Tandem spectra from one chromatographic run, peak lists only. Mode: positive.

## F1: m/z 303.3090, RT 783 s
[67.0575, 2317]|[77.0416, 1908]|[79.0561, 6099]|[80.0595, 336]|[81.0728, 6499]
[82.0772, 614]|[83.0912, 994]|[88.0811, 892]|[91.0575, 7134]|[93.0729, 10000]
[94.0774, 1243]|[95.0884, 5605]|[105.0753, 388]|[107.0883, 7822]|[108.0907, 709]
[109.1044, 2310]|[121.1037, 5557]|[131.0713, 768]|[132.0842, 607]|[135.1197, 2266]
[137.1349, 388]|[149.1355, 928]|[157.0924, 388]|[179.0110, 724]|[186.1296, 344]
[198.1338, 424]|[199.1451, 358]|[202.8260, 336]|[205.0297, 358]|[222.9373, 461]
[224.9442, 658]|[236.1134, 439]|[248.9966, 1490]|[256.2693, 899]|[265.0263, 702]
[298.1523, 329]

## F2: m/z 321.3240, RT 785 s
[67.0569, 1797]|[69.0729, 2196]|[73.0461, 1285]|[77.0411, 1251]|[79.0570, 3118]
[81.0727, 6699]|[82.0775, 429]|[83.0881, 3179]|[91.0568, 1479]|[93.0744, 3201]
[95.0886, 7554]|[97.0704, 476]|[97.1042, 2749]|[105.0735, 722]|[107.0892, 2512]
[109.1035, 4475]|[111.1189, 704]|[121.1051, 1937]|[135.1191, 1597]|[152.0628, 435]
[159.1059, 652]|[191.0060, 1421]|[192.9781, 840]|[203.0030, 511]|[204.9930, 511]
[205.0224, 1675]|[207.0211, 692]|[207.0361, 1869]|[248.9945, 10000]|[249.9964, 3025]
[250.9781, 1771]|[265.0235, 6963]|[266.0258, 1603]|[267.0264, 1116]|[281.0564, 5010]
[282.0533, 534]

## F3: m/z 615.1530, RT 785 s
[73.0497, 59]|[147.0686, 56]|[223.0890, 78]|[268.0056, 59]|[269.0016, 107]
[283.0531, 59]|[615.1495, 10000]

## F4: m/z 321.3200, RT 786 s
[67.0567, 1158]|[69.0722, 612]|[73.0506, 601]|[77.0414, 1065]|[79.0571, 2141]
[81.0733, 3184]|[83.0885, 1934]|[86.0993, 3774]|[91.0590, 869]|[93.0723, 1846]
[95.0894, 3081]|[97.0666, 710]|[97.1056, 2371]|[107.0891, 1223]|[109.1038, 1082]
[121.1090, 1594]|[123.1221, 1049]|[137.1322, 475]|[158.0977, 568]|[170.1594, 475]
[191.0059, 1019]|[192.9856, 974]|[205.0208, 1863]|[207.0399, 1272]|[248.9938, 10000]
[249.9942, 3091]|[250.9690, 1908]|[250.9904, 646]|[251.0068, 497]|[252.9619, 672]
[265.0251, 9531]|[266.0257, 1808]|[267.0261, 2135]|[281.0573, 5884]|[282.0629, 1262]
[283.0656, 737]

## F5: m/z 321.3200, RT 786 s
[67.0570, 966]|[69.0756, 937]|[77.0444, 558]|[79.0574, 884]|[81.0729, 2175]
[83.0876, 673]|[86.1001, 5137]|[91.0570, 787]|[93.0730, 2074]|[95.0885, 2333]
[97.1056, 907]|[107.0896, 1064]|[109.1035, 817]|[121.1071, 877]|[123.1218, 473]
[142.1255, 502]|[156.1426, 532]|[158.1022, 469]|[191.0038, 1196]|[192.0076, 464]
[205.0220, 1268]|[206.0209, 613]|[207.0172, 549]|[207.0286, 699]|[207.0430, 1274]
[220.9608, 490]|[248.9931, 10000]|[249.9933, 2235]|[250.9698, 1282]|[250.9981, 526]
[265.0255, 8701]|[266.0262, 1001]|[267.0172, 2297]|[281.0552, 5093]|[282.0559, 890]
[283.0487, 887]

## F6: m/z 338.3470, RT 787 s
[55.0565, 815]|[67.0576, 1499]|[69.0727, 5649]|[71.0884, 969]|[72.0840, 839]
[77.0421, 1666]|[79.0573, 4355]|[81.0732, 7031]|[83.0523, 803]|[83.0889, 10000]
[84.0920, 611]|[85.1028, 695]|[86.0626, 1580]|[86.1006, 875]|[91.0575, 2974]
[93.0730, 9243]|[95.0886, 8442]|[96.0891, 663]|[97.0680, 4578]|[97.1044, 7793]
[98.1059, 754]|[100.0793, 2284]|[105.0748, 623]|[107.0888, 5728]|[109.1042, 2935]
[111.0830, 2913]|[111.1194, 1449]|[114.0958, 1610]|[121.1043, 3821]|[125.1000, 1428]
[128.1101, 718]|[135.1203, 2800]|[139.1154, 720]|[149.1373, 1451]|[163.1502, 599]
[296.3363, 725]

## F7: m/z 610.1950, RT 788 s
[73.0499, 2581]|[147.0694, 3848]|[148.0705, 455]|[149.0491, 2137]|[207.0386, 649]
[221.0895, 5801]|[222.0908, 953]|[223.0867, 411]|[248.9938, 287]|[250.9737, 620]
[252.9571, 203]|[265.0255, 1278]|[266.0268, 243]|[267.0052, 10000]|[268.0052, 2301]
[268.9904, 3691]|[269.9875, 548]|[281.0572, 7036]|[282.0577, 1566]|[283.0548, 765]
[285.0147, 586]|[299.0691, 201]|[326.9722, 1876]|[327.9728, 413]|[328.9687, 248]
[341.0266, 211]|[355.0771, 3750]|[356.0779, 1305]|[357.0747, 626]|[384.9606, 573]
[400.9922, 3538]|[401.9927, 1075]|[402.9885, 745]

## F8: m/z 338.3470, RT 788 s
[67.0569, 1631]|[69.0728, 6323]|[71.0891, 739]|[72.0833, 892]|[77.0420, 2308]
[79.0575, 5562]|[81.0728, 6826]|[83.0522, 1248]|[83.0884, 8931]|[84.0918, 1090]
[85.1031, 944]|[86.0637, 2307]|[86.0974, 978]|[91.0574, 3574]|[93.0734, 9429]
[94.0762, 640]|[95.0880, 10000]|[96.0895, 1107]|[97.0680, 5410]|[97.1042, 8608]
[100.0790, 3389]|[100.1145, 1207]|[105.0732, 1542]|[107.0893, 6328]|[109.1046, 3103]
[110.1056, 612]|[111.0837, 2783]|[111.1201, 1395]|[114.0934, 1981]|[121.1050, 5127]
[123.1199, 922]|[125.1000, 1606]|[135.1200, 3572]|[149.1356, 1031]|[153.1304, 687]
[296.3394, 1141]

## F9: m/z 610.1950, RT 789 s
[73.0500, 2644]|[147.0695, 3691]|[148.0699, 387]|[149.0492, 2104]|[207.0376, 677]
[221.0896, 5767]|[222.0901, 974]|[223.0871, 340]|[248.9935, 289]|[250.9737, 587]
[252.9565, 238]|[265.0261, 1163]|[266.0278, 229]|[267.0049, 10000]|[268.0053, 2358]
[268.9893, 3494]|[269.9877, 468]|[281.0569, 7056]|[282.0580, 1501]|[283.0532, 630]
[285.0151, 651]|[299.0684, 222]|[326.9715, 1904]|[327.9713, 331]|[328.9722, 204]
[355.0766, 3662]|[356.0777, 1232]|[357.0749, 692]|[384.9602, 555]|[400.9916, 3577]
[401.9926, 1083]|[402.9888, 624]

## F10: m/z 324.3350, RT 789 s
[84.0841, 169]|[86.0995, 5215]|[87.1029, 312]|[112.0792, 130]|[140.1101, 164]
[142.1272, 250]|[156.1420, 242]|[324.3323, 10000]

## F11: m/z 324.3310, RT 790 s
[84.0834, 163]|[85.1047, 135]|[86.0996, 4958]|[87.1039, 230]|[112.0792, 120]
[140.1096, 143]|[142.1259, 257]|[156.1418, 227]|[170.1566, 123]|[250.9915, 135]
[267.0173, 123]|[324.3320, 10000]

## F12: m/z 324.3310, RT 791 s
[86.0994, 4487]|[87.1017, 257]|[112.0805, 158]|[140.1119, 307]|[142.1272, 232]
[156.1417, 266]|[250.9715, 92]|[250.9930, 113]|[252.9521, 92]|[267.0193, 144]
[324.3320, 10000]

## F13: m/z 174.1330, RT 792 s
[77.0420, 975]|[79.0565, 341]|[89.0429, 449]|[90.0493, 413]|[91.0574, 3091]
[92.0612, 211]|[103.0574, 797]|[105.0735, 222]|[106.0693, 1110]|[115.0574, 2008]
[116.0592, 689]|[117.0617, 4341]|[118.0670, 2097]|[119.0731, 237]|[127.0576, 1038]
[128.0578, 904]|[129.0686, 333]|[130.0690, 5117]|[131.0743, 1105]|[132.0839, 1780]
[133.0874, 267]|[141.0724, 207]|[142.0773, 483]|[143.0753, 2333]|[144.0848, 10000]
[145.0896, 1543]|[146.0983, 268]|[157.0906, 330]|[158.1000, 5181]|[159.1043, 1109]
[160.1141, 201]|[174.1305, 635]

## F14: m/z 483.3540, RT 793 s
[77.0414, 1006]|[79.0575, 3071]|[81.0720, 8120]|[82.0768, 735]|[83.0115, 2783]
[91.0575, 2969]|[93.0724, 3623]|[95.0888, 10000]|[105.0724, 1866]|[107.0872, 2483]
[109.1045, 1704]|[119.0881, 1558]|[121.0960, 646]|[121.1052, 1986]|[123.1202, 551]
[133.0999, 588]|[135.1177, 984]|[137.1304, 587]|[137.1417, 1243]|[138.1451, 580]
[145.1055, 578]|[147.1226, 735]|[174.1339, 1195]|[194.1497, 933]|[200.0064, 1484]
[202.0148, 580]|[207.0858, 1212]|[211.9890, 602]|[242.0489, 678]|[244.0497, 1918]
[269.1268, 757]|[286.1630, 926]|[298.2825, 742]|[423.3297, 2769]|[424.3368, 1682]
[470.3050, 544]

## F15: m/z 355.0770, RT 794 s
[73.0498, 5884]|[74.0574, 633]|[81.0713, 799]|[88.0278, 699]|[91.0604, 682]
[99.0684, 416]|[116.0614, 690]|[131.0663, 832]|[156.0829, 433]|[171.1046, 724]
[190.1310, 558]|[206.0954, 466]|[212.0559, 574]|[220.1166, 424]|[222.9368, 798]
[222.9500, 778]|[233.1334, 449]|[248.1463, 441]|[250.9714, 10000]|[251.9743, 2255]
[252.9508, 3352]|[252.9738, 1722]|[263.1669, 599]|[266.9995, 9858]|[267.9988, 1040]
[268.0164, 498]|[268.9810, 2998]|[269.0113, 690]|[269.9859, 466]|[274.1580, 699]
[302.1920, 757]|[313.3356, 4883]|[314.3355, 457]|[324.0048, 665]|[339.1917, 1282]
[341.2176, 457]

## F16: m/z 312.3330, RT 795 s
[72.0474, 417]|[85.1026, 60]|[87.0686, 62]|[88.0792, 93]|[95.0891, 59]
[100.0782, 231]|[102.0944, 481]|[114.0954, 52]|[116.1102, 1026]|[130.1243, 343]
[144.1438, 195]|[312.3316, 10000]

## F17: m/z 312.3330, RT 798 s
[72.0482, 312]|[81.0737, 62]|[85.0997, 53]|[88.0783, 82]|[100.0791, 263]
[102.0944, 458]|[106.0897, 65]|[116.1105, 1033]|[130.1267, 487]|[144.1422, 131]
[158.1601, 103]|[312.3325, 10000]

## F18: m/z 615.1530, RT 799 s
[147.0685, 65]|[148.0719, 54]|[149.0481, 55]|[208.0887, 50]|[223.0826, 92]
[267.0045, 77]|[270.9858, 92]|[283.0540, 86]|[358.0787, 60]|[615.1511, 10000]

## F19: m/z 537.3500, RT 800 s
[91.0570, 339]|[133.1019, 787]|[147.1191, 344]|[174.0261, 426]|[174.1335, 1064]
[175.1160, 801]|[176.1180, 510]|[185.1030, 321]|[200.0667, 587]|[211.0392, 460]
[213.0818, 562]|[235.0984, 1473]|[264.0974, 1079]|[266.0982, 465]|[281.0679, 526]
[299.1219, 526]|[323.1810, 482]|[335.1540, 438]|[337.2094, 2666]|[338.2134, 495]
[365.2052, 959]|[366.2050, 621]|[371.2559, 382]|[383.2073, 2283]|[384.2097, 537]
[400.1189, 432]|[414.9900, 659]|[449.2978, 9326]|[450.3001, 2810]|[453.2563, 493]
[454.0111, 1078]|[454.0291, 415]|[454.0453, 498]|[467.2535, 421]|[514.1346, 393]
[537.3506, 10000]

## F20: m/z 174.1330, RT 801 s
[77.0417, 932]|[89.0435, 560]|[90.0493, 462]|[91.0572, 3931]|[92.0585, 422]
[93.0609, 273]|[102.0330, 276]|[103.0576, 279]|[104.0552, 203]|[105.0660, 206]
[106.0684, 1082]|[115.0561, 2695]|[116.0630, 380]|[117.0004, 301]|[117.0625, 5542]
[118.0684, 3237]|[119.0691, 476]|[121.0444, 228]|[127.0562, 1659]|[128.0613, 739]
[129.0718, 273]|[130.0681, 5205]|[131.0738, 1785]|[132.0841, 1711]|[133.0859, 359]
[141.0763, 402]|[142.0712, 788]|[142.0810, 217]|[143.0773, 2343]|[144.0840, 10000]
[145.0892, 1650]|[146.0988, 317]|[158.0997, 4377]|[159.1066, 1393]|[174.1321, 422]

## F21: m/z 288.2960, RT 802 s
[67.0596, 362]|[70.0683, 4548]|[85.1042, 467]|[88.0783, 10000]|[89.0797, 1268]
[91.0598, 544]|[101.0853, 400]|[102.0973, 1516]|[106.0898, 6997]|[107.0929, 876]
[117.0536, 858]|[118.0686, 429]|[131.0697, 429]|[132.0857, 1296]|[133.0817, 1316]
[134.0979, 877]|[144.0885, 811]|[158.1005, 2107]|[160.1163, 1182]|[174.1332, 1497]
[175.1334, 801]|[178.9669, 1240]|[182.1012, 1030]|[200.1557, 496]|[229.0211, 410]
[233.1140, 420]|[244.2715, 467]|[247.0436, 400]|[248.9907, 2050]|[249.9911, 524]
[250.9731, 1287]|[252.9523, 429]|[270.2882, 2297]|[271.2870, 562]|[275.1389, 820]
[288.2923, 3337]

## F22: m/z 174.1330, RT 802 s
[77.0430, 1265]|[79.0561, 317]|[89.0424, 486]|[90.0503, 208]|[91.0572, 3892]
[93.0592, 291]|[101.0407, 239]|[103.0580, 917]|[106.0681, 967]|[115.0553, 2527]
[116.0652, 393]|[117.0614, 4460]|[118.0684, 2374]|[119.0791, 294]|[120.0860, 376]
[127.0577, 2112]|[128.0511, 216]|[128.0664, 224]|[129.0751, 262]|[130.0683, 6978]
[131.0735, 1322]|[132.0840, 2510]|[133.0162, 236]|[134.0178, 338]|[141.0695, 213]
[142.0759, 576]|[143.0775, 3035]|[144.0845, 10000]|[145.0915, 912]|[156.0879, 393]
[157.0959, 285]|[158.0995, 4055]|[159.1040, 690]|[159.1158, 313]|[168.0848, 242]
[172.1193, 230]

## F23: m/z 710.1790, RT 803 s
[174.1314, 130]|[242.0529, 95]|[347.2258, 1678]|[348.2223, 208]|[348.2448, 168]
[403.2538, 340]|[683.4955, 248]|[684.4838, 136]|[708.1802, 304]|[710.1792, 10000]

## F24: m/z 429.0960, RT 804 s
[69.0733, 1462]|[73.0496, 3291]|[83.0917, 731]|[97.0994, 2157]|[105.0728, 2522]
[107.0628, 1517]|[107.0896, 1298]|[109.0969, 841]|[116.0549, 823]|[134.0996, 640]
[147.0704, 10000]|[148.0653, 1700]|[148.1213, 768]|[149.0492, 1615]|[150.0524, 2798]
[174.1361, 1444]|[196.1145, 1462]|[198.1378, 914]|[207.0368, 859]|[212.2453, 3547]
[223.1462, 640]|[227.0300, 1115]|[230.2547, 8721]|[231.2535, 1389]|[287.1620, 1005]
[310.1265, 695]|[324.9936, 1920]|[326.9832, 951]|[336.8437, 1572]|[341.0256, 1937]
[342.0277, 1133]|[343.0115, 1133]|[348.2195, 1737]|[379.0995, 658]|[415.1551, 5874]
[416.1563, 4370]

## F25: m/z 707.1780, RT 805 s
[165.0905, 51]|[174.1310, 197]|[225.0600, 71]|[230.0995, 57]|[294.1148, 55]
[426.8651, 64]|[427.8635, 106]|[428.8666, 51]|[430.8667, 51]|[707.1797, 10000]

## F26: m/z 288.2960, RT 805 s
[70.0676, 6689]|[71.0881, 1323]|[85.1060, 820]|[86.0645, 576]|[88.0785, 10000]
[93.0495, 403]|[102.0967, 1957]|[106.0904, 8677]|[117.0763, 403]|[130.0651, 1151]
[132.0801, 921]|[134.1020, 662]|[143.0752, 1022]|[145.0897, 1194]|[154.0680, 403]
[158.1025, 762]|[172.1166, 734]|[174.1295, 2605]|[175.1274, 388]|[180.1184, 388]
[200.1497, 993]|[210.2241, 417]|[217.0956, 878]|[222.9430, 1223]|[244.2577, 403]
[244.2793, 532]|[248.9935, 1094]|[249.1596, 547]|[250.9724, 1281]|[252.9513, 504]
[270.2883, 1323]|[271.1332, 1237]|[271.2891, 1251]|[272.1373, 720]|[275.1595, 547]
[288.2939, 4531]

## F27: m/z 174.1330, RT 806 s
[65.0427, 229]|[77.0423, 1615]|[89.0426, 818]|[90.0493, 546]|[91.0569, 3784]
[92.0627, 667]|[93.0580, 273]|[103.0595, 818]|[104.0523, 331]|[106.0677, 2524]
[115.0572, 2681]|[116.0546, 422]|[117.0626, 6040]|[118.0681, 2715]|[119.0754, 355]
[127.0571, 1515]|[128.0547, 809]|[130.0683, 5278]|[131.0751, 1593]|[132.0854, 1576]
[133.0963, 281]|[141.0733, 676]|[142.0793, 797]|[143.0773, 1581]|[144.0846, 10000]
[145.0900, 1583]|[154.0744, 312]|[157.0891, 801]|[158.1016, 4917]|[159.1047, 1082]
[160.1104, 231]|[174.1340, 900]

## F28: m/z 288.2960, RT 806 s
[70.0676, 3413]|[70.0980, 377]|[85.1046, 1412]|[88.0782, 10000]|[91.0574, 338]
[102.0950, 938]|[106.0670, 706]|[106.0900, 4314]|[107.0829, 474]|[130.0719, 1412]
[131.0738, 445]|[132.0853, 936]|[143.0747, 348]|[144.0842, 1044]|[145.9877, 319]
[149.0780, 1035]|[152.0969, 532]|[156.0911, 484]|[158.1025, 1550]|[167.0731, 406]
[172.1166, 600]|[174.1346, 909]|[175.1357, 416]|[179.0087, 657]|[181.0918, 493]
[197.1355, 338]|[215.1673, 416]|[226.2517, 358]|[233.0972, 329]|[244.2669, 464]
[248.9914, 657]|[250.9708, 1054]|[252.9539, 580]|[270.2837, 2079]|[285.1389, 338]
[288.2924, 3259]

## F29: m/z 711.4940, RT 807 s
[174.1313, 147]|[218.1542, 73]|[262.2603, 92]|[291.2336, 132]|[347.2256, 3628]
[348.2303, 446]|[349.2300, 83]|[403.2515, 905]|[404.2565, 306]|[640.0375, 85]
[683.4949, 862]|[684.5093, 238]|[711.4916, 10000]

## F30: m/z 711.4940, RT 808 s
[95.0904, 75]|[107.0796, 75]|[119.0906, 79]|[165.1307, 100]|[174.1323, 149]
[175.1511, 87]|[242.0535, 110]|[262.2639, 135]|[263.2342, 78]|[291.2414, 94]
[319.2194, 131]|[347.2263, 3728]|[348.2288, 845]|[375.2421, 105]|[379.0787, 132]
[403.2533, 983]|[404.2521, 295]|[445.1037, 107]|[683.4929, 963]|[684.5239, 119]
[711.4922, 10000]

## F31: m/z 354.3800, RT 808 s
[71.0873, 320]|[88.0791, 2240]|[95.0894, 408]|[100.0759, 143]|[102.0952, 1228]
[116.1108, 515]|[117.0604, 188]|[130.1258, 145]|[144.0799, 158]|[165.9717, 162]
[174.1344, 231]|[186.1893, 7061]|[186.2271, 177]|[187.1915, 920]|[198.1370, 194]
[212.1475, 325]|[214.1676, 228]|[267.0036, 243]|[270.2813, 226]|[354.3809, 10000]

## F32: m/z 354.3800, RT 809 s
[69.0752, 202]|[73.0479, 219]|[83.0947, 240]|[85.0672, 447]|[88.0796, 2083]
[102.0967, 1993]|[116.1111, 674]|[130.0758, 202]|[133.1063, 274]|[174.1321, 657]
[178.0526, 215]|[186.1899, 10000]|[186.2295, 333]|[187.1919, 895]|[194.1435, 219]
[198.1285, 303]|[212.0953, 303]|[213.0013, 211]|[214.2264, 223]|[228.2435, 320]
[250.9753, 797]|[261.1382, 232]|[266.9924, 202]|[267.0096, 308]|[270.2837, 207]
[286.0564, 223]|[298.1511, 801]|[340.1833, 202]|[342.2151, 244]|[354.3811, 9834]

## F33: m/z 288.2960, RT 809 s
[70.0677, 2542]|[85.1035, 510]|[88.0778, 10000]|[102.0960, 1246]|[106.0885, 6191]
[108.0590, 285]|[118.0681, 550]|[131.0780, 540]|[132.0846, 1354]|[134.0961, 285]
[144.0853, 628]|[154.0475, 324]|[156.0810, 373]|[158.1002, 1982]|[160.1146, 442]
[163.1332, 285]|[174.1365, 1373]|[180.0844, 508]|[184.0584, 402]|[185.1244, 294]
[194.1458, 383]|[196.9797, 324]|[199.0740, 275]|[199.1245, 530]|[200.1464, 648]
[215.1790, 294]|[235.1340, 451]|[244.2709, 275]|[246.1253, 451]|[256.0934, 422]
[267.0078, 402]|[270.2848, 1423]|[270.3042, 697]|[274.1671, 334]|[275.3112, 844]
[288.2940, 4299]

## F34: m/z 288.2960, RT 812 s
[57.0687, 1139]|[70.0686, 5400]|[71.0877, 524]|[76.9539, 319]|[85.1060, 558]
[88.0796, 10000]|[89.0823, 604]|[102.0941, 2485]|[106.0887, 6162]|[117.0603, 364]
[131.0776, 994]|[132.0860, 615]|[142.0460, 319]|[146.0956, 1458]|[156.0815, 330]
[158.0925, 3679]|[161.1304, 649]|[164.0431, 330]|[164.0947, 319]|[171.1089, 752]
[174.1290, 1059]|[176.0603, 342]|[179.9412, 353]|[184.1145, 592]|[198.1345, 649]
[206.0308, 399]|[216.1204, 421]|[239.1161, 330]|[247.1406, 433]|[248.0532, 376]
[250.9706, 615]|[268.0820, 581]|[270.3393, 399]|[271.3020, 684]|[273.1399, 775]
[288.2972, 6162]

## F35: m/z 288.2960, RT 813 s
[70.0653, 1613]|[70.0711, 484]|[71.0858, 497]|[72.0919, 431]|[85.1061, 713]
[88.0790, 10000]|[88.1036, 564]|[89.0772, 555]|[93.0767, 265]|[102.0961, 970]
[106.0878, 6392]|[106.1379, 356]|[107.0651, 257]|[115.0605, 274]|[120.0856, 232]
[133.0576, 298]|[134.1019, 290]|[149.0885, 481]|[158.1013, 1194]|[165.1046, 348]
[171.1074, 340]|[172.1111, 647]|[174.1402, 1534]|[178.1179, 274]|[179.0098, 730]
[184.1022, 249]|[201.0619, 415]|[209.1182, 597]|[213.1599, 564]|[220.1219, 257]
[233.0914, 298]|[244.1416, 274]|[270.2713, 753]|[270.2945, 735]|[271.2953, 456]
[288.2979, 3203]

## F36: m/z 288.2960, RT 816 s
[70.0682, 2690]|[71.0723, 285]|[85.1045, 285]|[88.0783, 10000]|[90.0482, 296]
[91.0576, 490]|[102.0929, 1426]|[104.0776, 308]|[106.0899, 5190]|[107.0882, 285]
[117.0765, 468]|[118.0692, 308]|[124.0962, 536]|[130.0668, 296]|[133.0888, 513]
[143.0785, 353]|[150.0919, 331]|[158.1014, 399]|[172.1156, 399]|[174.1416, 684]
[183.1072, 342]|[193.0955, 342]|[196.1184, 296]|[202.1137, 399]|[204.0833, 650]
[208.9175, 331]|[216.7839, 319]|[226.1062, 479]|[231.1503, 308]|[234.1300, 296]
[267.9987, 650]|[272.1880, 331]|[274.1445, 730]|[275.1534, 399]|[277.1811, 513]
[288.2921, 3684]

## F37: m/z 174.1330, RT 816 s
[77.0416, 634]|[89.0380, 495]|[90.0490, 508]|[91.0575, 2915]|[92.0611, 469]
[103.0560, 944]|[104.0518, 253]|[106.0702, 1196]|[107.0702, 237]|[115.0568, 2032]
[116.0569, 748]|[117.0616, 8452]|[118.0678, 3599]|[119.0723, 252]|[120.0865, 242]
[121.0660, 361]|[126.0492, 340]|[127.0500, 487]|[127.0584, 1556]|[128.0538, 749]
[130.0685, 5786]|[131.0754, 1516]|[132.0831, 2971]|[133.0876, 294]|[141.0731, 268]
[142.0695, 433]|[142.0767, 257]|[142.0847, 300]|[143.0775, 3054]|[144.0841, 10000]
[145.0885, 925]|[145.1026, 277]|[146.0880, 402]|[158.1011, 4517]|[159.1056, 2290]
[174.1315, 1346]

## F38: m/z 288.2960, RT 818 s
[57.0730, 1616]|[70.0580, 931]|[70.0682, 3027]|[71.0859, 1737]|[88.0792, 9199]
[89.0829, 755]|[91.0567, 786]|[102.0942, 1088]|[106.0880, 10000]|[107.0936, 1118]
[118.0669, 453]|[119.0732, 378]|[129.0696, 453]|[131.0644, 498]|[134.0784, 514]
[145.0732, 408]|[148.0964, 634]|[155.0661, 393]|[166.1152, 559]|[167.1659, 498]
[171.1135, 498]|[172.1236, 589]|[174.1369, 1193]|[178.0996, 393]|[200.1356, 997]
[205.0081, 423]|[212.2429, 801]|[232.1124, 468]|[242.1078, 498]|[253.2680, 438]
[255.9580, 423]|[270.2807, 378]|[270.2955, 1620]|[271.1273, 483]|[271.2863, 906]
[288.2941, 3323]

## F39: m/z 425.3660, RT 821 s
[81.0734, 607]|[91.0578, 309]|[93.0746, 373]|[95.0878, 346]|[107.0888, 256]
[109.1044, 569]|[119.0895, 384]|[121.0686, 991]|[121.1045, 229]|[122.0740, 349]
[136.0902, 885]|[137.0990, 1654]|[164.0881, 1515]|[165.0955, 10000]|[166.0993, 1731]
[167.1033, 241]|[190.1025, 308]|[191.1095, 205]|[203.1119, 1066]|[204.1161, 202]
[205.1273, 589]|[206.1310, 212]|[425.3671, 4204]

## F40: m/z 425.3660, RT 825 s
[77.0412, 264]|[81.0735, 617]|[93.0723, 318]|[94.0786, 161]|[95.0887, 700]
[105.0750, 143]|[107.0553, 155]|[107.0896, 270]|[109.1043, 492]|[119.0885, 274]
[120.0953, 145]|[121.0687, 643]|[121.1058, 175]|[122.0774, 173]|[134.1067, 238]
[136.0918, 652]|[137.0985, 806]|[137.1385, 175]|[138.1063, 296]|[147.1201, 163]
[149.0435, 258]|[161.0975, 186]|[164.0887, 890]|[165.0948, 5254]|[166.0983, 1159]
[167.1043, 315]|[171.1131, 160]|[174.1344, 261]|[175.0790, 274]|[179.1001, 143]
[190.1036, 182]|[203.1122, 755]|[204.1143, 258]|[205.1297, 198]|[217.1245, 161]
[425.3672, 10000]

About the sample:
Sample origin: Bacillus velezensis
Instrument: Xevo G2 Q-Tof
Preparation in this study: Extracts from agar cultures analysed by LC-MS on a Xevo G2 Q-Tof, centroid data; three injections per sample.
Sample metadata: treatment: monoculture (no co-culture partner); medium: PDA
Dataset: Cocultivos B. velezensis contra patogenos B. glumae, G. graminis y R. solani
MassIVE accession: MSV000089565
